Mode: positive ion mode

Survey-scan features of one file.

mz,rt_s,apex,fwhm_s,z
202.116,200,1.1e3,4,-
416.162,200,9.5e2,3,1
381.137,200,8.9e2,3,-
494.117,200,6.7e2,3,1
184.114,200,5.9e2,4,-
203.130,200,3.1e2,4,-
185.123,200,2.7e2,3,-
1355.345,200,1.8e2,2,-
1481.347,200,1.8e2,3,1
862.225,201,2.2e3,3,1
942.182,201,2.5e2,3,1
382.146,201,1.8e2,4,-
623.179,201,1.6e2,3,1
207.056,201,1.0e3,4,-
369.110,201,7.2e2,3,1
498.168,201,2.1e2,2,-
817.176,201,2.0e2,3,1
208.063,201,1.8e2,4,-
130.064,202,3.3e2,5,1
234.078,204,2.0e2,7,-
207.061,206,4.6e2,5,-
354.003,206,2.2e2,4,-
225.075,206,2.1e2,3,-
139.038,206,1.7e2,3,-
903.283,208,2.0e2,3,1
249.086,210,2.6e2,3,-
369.117,212,2.2e2,3,1
279.131,214,5.5e2,2,-
369.117,221,3.8e2,3,1
353.132,223,2.2e2,3,-
773.216,224,3.6e2,3,1
741.228,224,5.2e3,3,1
595.166,224,1.6e3,4,1
433.112,224,9.3e2,3,1
194.066,224,3.9e2,2,-
356.118,224,3.5e2,3,1
440.147,225,2.1e2,3,-
182.063,225,2.2e2,3,-
364.122,226,1.8e2,3,-
398.182,229,3.1e2,3,-
440.040,229,2.4e2,4,-
236.132,229,1.9e2,3,-
411.087,229,1.6e2,4,-
225.069,230,2.1e3,3,-
208.072,230,6.4e2,4,-
387.127,230,5.9e2,3,-
790.279,230,5.8e2,3,1
404.154,230,5.3e2,4,1
607.144,230,5.0e2,3,2
664.112,230,4.8e2,4,-
549.180,230,4.7e2,3,-
325.113,230,4.6e2,3,1
635.155,230,4.4e2,4,1
226.081,230,4.4e2,4,-
795.235,230,3.9e2,3,1
800.206,230,3.9e2,3,2
207.481,230,3.8e2,2,-
665.116,230,3.8e2,3,1
827.172,230,3.4e2,4,1
773.252,230,3.3e2,3,-
826.166,230,3.1e2,3,-
369.116,230,2.9e2,4,-
175.038,230,2.7e2,4,-
425.085,230,2.7e2,3,1
611.185,230,2.1e2,3,-
993.268,230,1.9e2,3,2
1186.328,230,1.9e2,2,1
531.170,230,1.8e2,3,-
409.110,230,1.8e2,3,1
386.119,230,2.8e2,4,-
441.047,230,2.4e2,4,1
224.069,230,1.8e2,5,-
920.129,231,2.3e2,3,-
237.066,232,1.3e3,3,1
399.117,232,1.9e3,3,-
160.072,232,8.6e2,2,-
877.198,232,7.2e2,3,1
400.125,232,5.3e2,3,-
558.190,232,3.1e2,3,1
401.122,232,2.5e2,3,1
532.998,232,2.3e2,4,-
479.081,232,2.0e2,3,-
532.994,233,2.5e2,4,-
319.144,233,1.7e2,2,-
193.123,234,7.2e2,3,-
355.177,234,2.3e2,3,1
209.153,235,3.3e2,3,1
440.039,238,3.0e2,5,-
411.089,238,1.7e2,4,-
404.151,238,1.2e3,3,1
225.073,238,9.8e2,4,-
441.047,238,3.5e2,3,1
208.071,238,2.9e2,3,-
425.084,238,2.8e2,3,1
665.115,238,2.8e2,2,1
411.084,238,2.0e2,5,-
224.068,238,2.0e2,3,-
386.119,238,1.9e2,3,-
795.233,238,1.8e2,3,1
757.223,239,3.5e3,4,1
207.138,241,3.0e2,3,-
209.153,241,3.0e2,3,1
191.143,241,1.7e2,6,-
191.034,242,1.8e2,3,-
1343.359,250,5.1e2,4,1
353.170,252,2.4e2,4,1
484.184,253,2.8e2,3,1
595.164,255,1.4e3,4,1
433.111,255,2.2e2,4,1
231.049,256,1.8e2,3,-
340.158,257,2.9e2,3,-
236.178,260,7.2e2,3,-
235.551,260,4.3e2,2,-
235.622,260,3.1e2,3,-
575.176,262,1.6e2,5,1
443.295,264,2.4e2,5,-
443.298,264,2.4e2,3,-
237.070,267,3.1e2,3,1
208.082,268,4.9e2,3,-
799.341,268,4.8e2,3,1
370.135,268,3.5e2,3,-
399.120,268,3.1e2,3,-
160.075,268,2.5e2,5,1
423.048,268,2.2e2,4,1
110.097,268,1.7e2,3,1
579.169,276,1.7e3,4,1
433.110,276,1.0e3,4,1
503.190,279,2.8e2,5,-
188.108,288,4.4e2,4,1
527.175,293,2.5e2,4,1
340.075,293,8.5e2,5,-
341.084,293,6.5e2,4,1
703.148,293,3.1e2,4,1
1385.298,293,1.9e2,4,1
527.104,293,1.9e2,3,-
426.159,293,1.8e2,3,1
512.207,293,1.7e2,5,-
647.123,294,2.1e3,5,1
207.049,294,1.8e3,4,-
1075.169,294,1.1e3,4,1
698.194,294,7.3e2,4,1
208.072,294,7.2e2,5,-
1415.254,294,7.1e2,4,1
323.075,294,6.3e2,4,1
207.411,294,5.9e2,3,-
1045.209,294,5.3e2,4,1
207.480,294,4.7e2,4,-
175.037,294,3.8e2,5,1
681.164,294,3.7e2,3,-
225.077,294,3.7e2,4,1
1074.163,294,3.4e2,5,-
679.150,294,2.8e2,4,1
325.055,294,2.7e2,9,-
517.133,294,2.7e2,4,1
633.108,294,2.1e2,4,1
987.206,294,1.9e2,4,-
469.180,295,1.8e2,5,-
365.169,296,1.8e2,4,-
379.044,298,2.2e2,7,-
207.053,298,1.5e3,4,-
358.109,298,8.6e2,4,1
735.084,298,8.5e2,4,1
705.126,298,4.0e2,5,1
734.080,298,4.0e2,5,-
339.070,298,1.6e2,7,-
435.022,299,3.1e2,5,-
395.005,299,2.8e2,5,-
379.040,299,2.1e2,4,-
436.027,300,2.0e2,8,-
191.142,307,1.7e2,5,-
158.962,308,1.8e2,17,-
222.092,312,1.8e3,5,-
847.254,312,1.1e3,4,1
124.111,312,5.6e2,5,1
204.087,312,2.9e2,6,1
224.095,312,2.8e2,6,1
927.216,312,2.0e2,5,1
188.110,312,1.6e2,6,1
464.109,312,1.6e2,5,-
384.146,312,1.7e3,5,1
437.061,312,4.9e2,7,1
518.027,312,3.2e2,6,1
223.102,312,3.0e2,5,-
224.094,312,2.7e2,4,1
408.108,313,2.1e2,6,1
575.172,325,2.0e3,6,1
1202.397,325,4.0e2,5,1
592.180,325,2.3e2,5,1
465.097,325,2.1e2,6,1
207.064,325,1.6e2,3,1
610.214,331,1.7e2,11,1
202.121,341,7.3e2,5,-
369.114,344,8.4e2,8,1
207.064,344,1.8e2,7,-
422.124,352,2.3e2,10,1
414.159,352,1.9e2,10,1
766.144,352,1.9e2,8,-
398.159,353,2.5e3,8,-
236.104,353,2.3e3,6,-
875.285,353,2.2e3,7,1
399.168,353,6.4e2,8,-
400.164,353,4.2e2,8,-
138.126,353,6.6e2,8,1
451.075,353,6.3e2,10,1
238.113,353,4.5e2,9,-
955.243,353,4.2e2,7,1
218.102,353,3.7e2,9,-
478.122,353,3.5e2,7,1
524.131,353,2.6e2,8,-
1352.409,353,2.3e2,6,1
534.042,353,2.0e2,10,1
899.247,353,1.7e2,8,1
252.109,354,1.8e2,10,-
237.115,355,5.3e2,9,-
202.125,355,2.4e2,11,-
532.041,357,3.7e2,10,-
575.176,376,1.9e2,16,-
543.207,377,1.7e2,10,1
158.961,484,2.5e2,307,-
267.122,534,2.7e2,17,1
404.205,535,8.7e2,11,1
388.182,535,8.5e2,20,1
790.381,535,6.5e2,8,1
466.221,535,2.9e2,8,-
387.172,535,2.3e3,33,-
388.183,535,8.6e2,5,1
105.069,535,4.2e2,16,1
418.221,535,3.1e2,38,-
474.248,535,2.8e2,20,1
121.065,535,2.7e2,18,1
346.294,600,2.2e2,35,1
191.179,600,1.8e2,32,1
135.117,601,1.7e2,36,1
390.320,605,1.9e2,35,1
654.333,881,3.4e2,10,-
637.305,883,1.4e3,10,1
256.260,885,6.9e2,16,-
270.278,894,2.0e2,14,-
265.251,897,2.5e2,14,-
282.259,898,1.9e3,11,-
283.278,898,8.9e2,15,-
282.687,898,2.8e2,11,-
282.761,898,1.9e2,10,-
563.548,899,1.6e2,10,-
620.263,909,3.9e2,10,-
621.270,910,1.0e3,10,1
482.456,910,2.0e2,6,-
480.453,913,1.6e2,43,-
669.291,916,1.7e2,8,1
139.988,918,3.0e2,51,-
111.521,918,1.9e2,47,-
112.015,918,5.2e2,51,-
184.986,918,2.4e2,70,-
554.177,919,3.5e2,8,1
494.468,919,1.9e2,55,-
506.466,920,1.8e2,95,-
111.016,921,9.2e2,103,-
100.508,921,2.8e2,46,-
519.141,921,1.8e2,8,1
371.099,921,8.1e2,8,1
568.193,922,2.8e2,8,1
482.465,923,1.8e2,13,-
536.520,923,1.8e2,6,-
143.961,926,1.7e2,40,-
552.541,933,1.8e2,5,-
508.484,933,2.3e2,67,-
496.479,935,2.3e2,47,-
572.475,936,1.7e2,7,-
512.514,937,1.6e2,66,-
532.481,939,1.7e2,35,-
574.534,939,1.6e2,4,-
526.531,940,1.6e2,26,-
536.513,946,2.7e2,84,-
669.293,946,2.7e2,7,-
548.512,946,2.5e2,6,-
526.530,946,1.7e2,37,1
572.478,948,2.2e2,4,-
548.515,948,2.5e2,52,-
534.497,948,2.3e2,76,-
560.515,948,1.8e2,44,-
538.529,949,2.7e2,67,-
574.532,949,1.9e2,8,-
524.512,950,2.7e2,42,-
395.217,950,2.2e2,7,-
510.496,950,2.6e2,30,1
395.221,950,2.1e2,5,-
562.531,951,2.4e2,56,-
482.440,951,2.4e2,4,-
520.482,951,2.0e2,97,-
550.530,951,2.9e2,65,-
537.507,951,1.6e2,3,-
440.360,952,1.9e2,26,-
572.471,952,2.3e2,14,-
484.385,952,2.3e2,53,-
546.496,953,1.8e2,51,-
522.497,953,2.7e2,77,-
540.543,953,1.8e2,26,-
468.414,954,1.9e2,3,-
574.527,955,1.7e2,39,1
423.357,957,1.8e2,21,-
564.546,957,2.8e2,69,-
588.546,958,1.8e2,43,-
496.475,959,1.9e2,8,-
285.295,959,3.9e2,6,1
285.298,960,4.2e2,8,-
552.547,960,2.7e2,29,1
566.561,960,2.6e2,59,-
454.386,960,1.7e2,4,-
284.287,960,1.3e3,8,-
590.561,960,2.1e2,35,-
576.544,961,2.3e2,84,-
586.504,962,1.6e2,18,-
614.510,962,2.5e2,24,-
594.590,962,2.0e2,51,-
551.529,962,1.7e2,49,-
554.565,963,1.8e2,6,1
560.510,963,1.7e2,17,-
537.506,963,1.6e2,18,-
293.282,963,2.5e2,7,-
310.736,964,3.2e2,5,-
578.561,964,2.6e2,100,-
310.816,964,2.3e2,5,-
482.430,964,2.2e2,13,-
311.311,965,1.2e3,8,1
531.412,965,3.4e2,8,-
619.608,965,2.4e2,7,-
540.544,965,1.9e2,43,-
620.609,965,2.3e2,14,1
529.422,966,1.6e2,30,-
440.363,967,2.4e2,14,-
426.393,967,1.6e2,10,-
604.575,968,1.8e2,31,1
538.534,968,2.3e2,4,-
592.576,968,2.2e2,85,-
468.412,968,1.8e2,10,-
618.595,968,1.8e2,4,-
454.388,970,1.8e2,3,-
496.478,971,1.7e2,6,-
445.330,972,2.1e2,6,-
590.561,972,2.0e2,42,-
572.465,972,2.1e2,7,-
336.320,973,1.2e3,6,-
319.298,973,2.9e2,6,1
552.542,973,2.7e2,53,-
435.364,973,1.9e2,56,-
447.362,973,1.9e2,50,-
568.574,973,1.6e2,25,-
337.328,974,3.4e2,6,-
508.477,974,1.7e2,10,-
562.520,975,2.0e2,6,-
554.559,975,2.0e2,72,-
524.514,976,2.0e2,4,-
454.384,976,1.9e2,10,-
548.506,976,1.9e2,5,-
526.435,976,1.8e2,9,-
628.194,978,9.6e2,4,1
642.211,978,3.6e2,4,1
371.101,978,2.7e2,3,1
633.160,978,1.9e2,4,-
562.530,978,1.7e2,6,-
510.495,978,1.7e2,13,1
484.386,979,2.5e2,25,-
445.334,979,1.9e2,8,-
424.369,979,1.6e2,34,-
526.428,980,1.8e2,15,-
573.468,980,1.6e2,8,-
423.359,981,1.9e2,41,-
606.285,981,4.3e2,4,-
582.588,981,1.7e2,7,-
607.291,982,1.1e3,5,1
524.507,982,1.9e2,12,-
614.509,983,2.2e2,3,-
482.427,983,2.0e2,8,-
548.506,983,1.8e2,9,-
459.357,983,1.7e2,76,-
547.455,984,1.7e2,5,-
440.361,985,2.5e2,37,-
572.460,985,2.0e2,8,-
379.303,985,1.6e2,30,-
620.603,985,1.6e2,32,-
600.502,986,1.7e2,5,-
876.663,986,1.8e2,8,1
396.336,986,1.6e2,45,-
832.640,987,2.3e2,8,1
614.498,987,2.0e2,4,-
568.575,987,1.8e2,21,1
438.385,989,1.7e2,35,-
449.377,989,1.7e2,53,-
536.504,989,1.9e2,7,-
606.591,989,1.8e2,76,-
788.612,990,3.1e2,8,1
101.070,990,4.2e2,132,-
744.584,992,3.7e2,7,1
700.562,993,4.3e2,8,1
702.549,993,1.7e2,14,-
572.455,994,2.2e2,3,-
454.381,994,2.0e2,26,-
658.520,994,1.7e2,15,1
447.321,994,5.8e2,3,-
454.375,994,1.9e2,5,-
